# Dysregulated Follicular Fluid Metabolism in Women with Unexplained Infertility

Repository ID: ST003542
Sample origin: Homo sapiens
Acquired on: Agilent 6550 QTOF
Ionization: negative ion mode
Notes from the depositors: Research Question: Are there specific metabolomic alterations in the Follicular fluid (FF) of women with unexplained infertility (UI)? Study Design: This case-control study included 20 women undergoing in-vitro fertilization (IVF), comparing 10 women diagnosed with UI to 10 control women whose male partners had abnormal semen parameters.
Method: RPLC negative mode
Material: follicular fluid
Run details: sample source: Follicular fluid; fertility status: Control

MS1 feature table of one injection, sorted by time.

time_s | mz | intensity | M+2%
661 | 697.480 | 2.3e3 | -
661 | 672.485 | 2.2e3 | -
661 | 478.985 | 7.3e2 | -
665 | 701.511 | 2.1e3 | -
665 | 874.483 | 1.9e3 | 82
665 | 716.578 | 1.8e3 | -
665 | 760.504 | 1.6e3 | -
669 | 707.510 | 2.4e3 | -
669 | 867.534 | 1.7e3 | -
669 | 456.993 | 7.5e2 | -
673 | 715.564 | 2.4e3 | -
673 | 876.561 | 8.5e2 | -
678 | 728.624 | 1.9e3 | -
678 | 781.548 | 1.6e3 | -
678 | 730.631 | 1.4e3 | -
678 | 717.589 | 1.0e3 | -
683 | 382.057 | 1.1e3 | -
687 | 879.580 | 1.5e3 | -
691 | 859.696 | 2.3e3 | -
691 | 772.568 | 2.2e3 | -
691 | 880.588 | 2.0e3 | -
691 | 902.511 | 9.6e2 | -
695 | 864.737 | 2.2e3 | -
695 | 840.726 | 1.9e3 | -
695 | 290.985 | 1.4e3 | -
698 | 807.585 | 2.0e3 | -
698 | 688.942 | 1.5e3 | -
698 | 769.612 | 1.5e3 | -
698 | 880.515 | 1.4e3 | -
700 | 968.806 | 2.6e3 | -
700 | 666.048 | 2.5e3 | -
700 | 857.668 | 2.3e3 | -
700 | 882.598 | 1.8e3 | -
700 | 829.634 | 1.7e3 | -
700 | 410.213 | 1.1e3 | -
703 | 934.806 | 2.7e3 | -
703 | 788.939 | 2.2e3 | -
703 | 738.943 | 2.0e3 | -
703 | 923.818 | 1.9e3 | -
703 | 667.023 | 1.6e3 | -
703 | 841.021 | 9.6e2 | -
706 | 541.000 | 1.6e3 | -
709 | 838.935 | 2.7e3 | -
709 | 797.644 | 2.5e3 | -
709 | 300.990 | 2.2e3 | -
709 | 250.993 | 1.4e3 | -
711 | 807.601 | 2.3e3 | -
711 | 366.987 | 2.1e3 | -
711 | 701.009 | 1.8e3 | -
711 | 306.989 | 1.8e3 | -
711 | 194.984 | 1.2e3 | -
711 | 895.005 | 1.2e3 | -
712 | 960.735 | 2.4e3 | -
712 | 630.992 | 2.1e3 | -
712 | 384.990 | 1.9e3 | -
714 | 436.992 | 2.3e3 | -
714 | 986.744 | 2.0e3 | -
714 | 960.729 | 2.0e3 | -
714 | 721.002 | 1.7e3 | -
714 | 884.613 | 1.3e3 | -
714 | 843.014 | 1.2e3 | -
717 | 256.985 | 1.8e3 | -
717 | 775.013 | 1.5e3 | -
717 | 808.600 | 1.4e3 | -
717 | 168.988 | 1.2e3 | -
717 | 941.001 | 1.2e3 | -
717 | 991.004 | 9.5e2 | -
720 | 938.927 | 2.8e3 | -
720 | 619.004 | 2.3e3 | -
720 | 208.982 | 2.0e3 | -
720 | 735.009 | 1.5e3 | -
720 | 949.006 | 1.2e3 | -
720 | 931.004 | 1.1e3 | -
721 | 196.981 | 1.9e3 | -
721 | 212.997 | 1.7e3 | -
721 | 797.006 | 1.7e3 | -
721 | 779.000 | 1.7e3 | -
721 | 738.986 | 1.7e3 | -
721 | 907.003 | 1.4e3 | -
721 | 206.994 | 1.3e3 | -
721 | 959.005 | 1.1e3 | -
721 | 860.614 | 1.0e3 | -
722 | 456.991 | 2.6e3 | -
722 | 128.032 | 2.5e3 | -
722 | 270.987 | 2.3e3 | -
722 | 252.990 | 2.2e3 | -
722 | 933.009 | 1.1e3 | -
723 | 690.998 | 2.0e3 | -
723 | 256.993 | 1.8e3 | -
723 | 196.999 | 1.6e3 | -
723 | 839.011 | 1.4e3 | -
723 | 169.006 | 1.2e3 | -
723 | 111.004 | 8.5e2 | -
724 | 338.991 | 2.8e3 | -
724 | 222.994 | 2.1e3 | -
724 | 193.083 | 1.9e3 | -
724 | 744.999 | 1.8e3 | -
724 | 749.002 | 1.5e3 | -
724 | 829.012 | 1.4e3 | -
724 | 939.020 | 1.3e3 | -
724 | 929.008 | 1.2e3 | -
724 | 953.009 | 1.1e3 | -
724 | 174.995 | 1.1e3 | -
726 | 386.994 | 2.5e3 | -
726 | 260.993 | 2.2e3 | -
726 | 198.991 | 1.9e3 | -
726 | 809.599 | 1.1e3 | -
728 | 912.642 | 2.4e3 | -
728 | 627.008 | 2.1e3 | -
728 | 256.989 | 1.8e3 | -
728 | 208.988 | 1.5e3 | -
728 | 977.014 | 1.4e3 | -
728 | 215.029 | 1.2e3 | -
728 | 133.011 | 7.5e2 | -
730 | 464.999 | 2.6e3 | -
730 | 849.004 | 1.7e3 | -
730 | 883.011 | 1.5e3 | -
730 | 881.005 | 1.3e3 | -
730 | 945.001 | 1.2e3 | -
730 | 911.632 | 1.0e3 | -
732 | 546.995 | 2.3e3 | -
732 | 886.629 | 1.4e3 | -
734 | 538.995 | 2.3e3 | -
734 | 831.649 | 1.6e3 | -
734 | 897.010 | 1.4e3 | -
734 | 191.013 | 1.2e3 | -
735 | 633.002 | 2.3e3 | -
735 | 853.005 | 1.7e3 | -
737 | 270.984 | 2.2e3 | -
737 | 825.615 | 1.5e3 | -
737 | 859.010 | 1.5e3 | -
737 | 859.661 | 1.3e3 | -
740 | 979.011 | 1.2e3 | -
740 | 995.003 | 1.2e3 | -
740 | 556.302 | 1.1e3 | -
743 | 907.015 | 1.6e3 | -
743 | 796.546 | 1.6e3 | -
743 | 212.993 | 1.5e3 | -
743 | 831.632 | 1.4e3 | -
744 | 913.647 | 1.4e3 | -
744 | 981.010 | 1.3e3 | -
744 | 168.999 | 1.3e3 | -
747 | 785.644 | 1.7e3 | -
747 | 915.012 | 1.7e3 | -
749 | 857.659 | 2.5e3 | -
751 | 838.637 | 2.7e3 | -
751 | 703.009 | 2.7e3 | -
751 | 861.649 | 2.1e3 | -
751 | 837.005 | 1.9e3 | -
751 | 739.524 | 1.2e3 | -
754 | 879.572 | 2.7e3 | 89
754 | 208.981 | 2.0e3 | -
756 | 687.001 | 2.8e3 | -
756 | 238.993 | 2.4e3 | -
756 | 800.662 | 2.0e3 | -
756 | 888.997 | 1.8e3 | -
756 | 188.995 | 1.7e3 | -
759 | 730.999 | 2.6e3 | -
759 | 929.017 | 2.0e3 | -
759 | 971.019 | 1.9e3 | -
759 | 949.014 | 1.7e3 | -
759 | 911.615 | 1.5e3 | -
759 | 379.072 | 1.4e3 | -
759 | 738.527 | 1.3e3 | -
761 | 847.014 | 2.5e3 | -
761 | 803.012 | 2.5e3 | -
761 | 837.010 | 2.3e3 | -
761 | 893.592 | 2.2e3 | -
761 | 931.018 | 1.9e3 | -
761 | 907.009 | 1.9e3 | -
761 | 945.016 | 1.8e3 | -
765 | 729.009 | 2.7e3 | -
765 | 819.536 | 2.4e3 | -
765 | 811.012 | 2.4e3 | -
765 | 863.657 | 2.3e3 | -
765 | 853.015 | 2.3e3 | -
765 | 869.013 | 2.1e3 | -
765 | 859.675 | 1.9e3 | -
765 | 969.019 | 1.8e3 | -
765 | 985.020 | 1.7e3 | -
765 | 223.018 | 1.6e3 | -
765 | 510.879 | 1.5e3 | -
765 | 158.986 | 1.3e3 | -
765 | 560.324 | 1.2e3 | -
766 | 861.014 | 2.2e3 | -
766 | 883.015 | 2.2e3 | -
766 | 873.015 | 2.2e3 | -
766 | 574.490 | 2.2e3 | -
766 | 877.015 | 2.0e3 | -
766 | 979.020 | 1.9e3 | -
766 | 997.021 | 1.6e3 | -
767 | 731.006 | 2.7e3 | -
767 | 767.010 | 2.5e3 | -
767 | 815.014 | 2.5e3 | -
767 | 899.018 | 1.9e3 | -
767 | 508.881 | 1.9e3 | -
767 | 602.521 | 1.8e3 | -
767 | 955.015 | 1.8e3 | -
767 | 894.597 | 1.4e3 | -
769 | 266.147 | 2.6e3 | -
